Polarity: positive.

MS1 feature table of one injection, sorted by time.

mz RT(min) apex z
453.130 3.26 4.4e1 -
307.166 3.29 1.1e2 -
355.116 3.29 4.3e1 -
186.956 3.31 6.1e1 -
467.068 3.33 1.1e2 -
549.046 3.33 4.3e1 -
504.982 3.34 6.6e1 -
179.110 3.34 6.5e1 -
1041.142 3.34 6.1e1 -
550.030 3.34 4.9e1 -
532.068 3.34 4.2e1 -
991.270 3.35 1.4e2 1
1310.277 3.35 1.3e2 -
944.177 3.35 1.1e2 -
996.093 3.35 9.3e1 -
871.081 3.35 9.0e1 -
543.214 3.35 8.3e1 -
753.073 3.35 6.8e1 1
138.127 3.35 6.7e1 -
1390.232 3.35 6.1e1 -
834.192 3.35 5.6e1 -
576.205 3.35 4.9e1 -
1364.211 3.35 4.6e1 1
452.115 3.35 4.5e1 -
1392.261 3.35 4.1e1 -
1187.274 3.35 3.9e1 -
737.204 3.36 1.4e2 -
548.035 3.36 1.3e2 -
1265.232 3.36 1.2e2 1
449.063 3.36 1.2e2 -
897.130 3.36 8.5e1 -
204.123 3.36 7.5e1 -
352.081 3.36 5.6e1 -
351.097 3.36 5.3e1 -
997.109 3.36 4.8e1 -
174.036 3.36 4.4e1 -
849.157 3.36 3.9e1 -
336.115 3.37 1.3e2 -
239.047 3.37 9.9e1 -
401.095 3.37 9.7e1 1
950.039 3.37 8.5e1 1
367.092 3.37 7.6e1 -
189.047 3.37 6.1e1 -
407.061 3.37 4.5e1 -
393.064 3.37 6.7e1 1
503.984 3.37 4.8e1 -
354.001 3.42 1.2e2 1
404.149 3.42 1.2e2 -
139.037 3.42 8.1e1 -
440.038 3.43 1.1e2 -
411.088 3.43 7.3e1 -
125.022 3.43 4.7e1 -
325.048 3.43 4.3e1 -
654.196 3.47 6.1e1 -
381.173 3.48 9.2e1 -
323.161 3.48 4.6e1 -
448.177 3.48 7.7e1 -
195.063 3.49 5.1e1 -
484.068 3.50 5.5e1 -
207.062 3.51 5.4e1 -
130.009 3.52 4.5e1 -
457.112 3.53 8.2e1 -
387.197 3.53 5.3e1 -
369.113 3.54 1.3e2 -
367.160 3.54 5.7e1 -
193.047 3.56 7.0e1 -
158.002 3.58 8.9e1 -
366.170 3.59 7.0e1 -
327.198 3.59 6.5e1 -
331.128 3.59 6.5e1 -
295.123 3.60 4.1e1 -
113.963 3.61 1.3e2 -
141.958 3.64 7.5e1 -
158.960 3.65 1.6e2 1
546.133 3.66 5.4e1 -
219.100 3.67 5.1e1 -
130.966 3.68 6.6e1 -
125.025 3.69 4.1e1 -
130.158 3.70 5.2e1 -
353.129 3.71 7.0e1 -
794.127 3.73 1.1e2 -
765.177 3.73 7.4e1 -
779.168 3.73 4.9e1 -
649.080 3.74 1.1e2 -
648.073 3.74 1.1e2 -
1535.359 3.74 1.0e2 -
435.116 3.74 8.1e1 -
836.156 3.74 6.8e1 1
1534.345 3.74 6.7e1 -
579.170 3.74 4.5e1 -
763.198 3.74 4.1e1 1
405.210 3.75 9.7e1 -
1061.205 3.75 3.8e1 -
369.107 3.75 1.2e2 1
1137.294 3.75 7.9e1 1
102.012 3.77 4.1e1 -
128.951 3.80 6.8e1 -
293.113 3.81 6.0e1 -
371.224 3.82 4.9e1 -
482.053 3.82 4.8e1 -
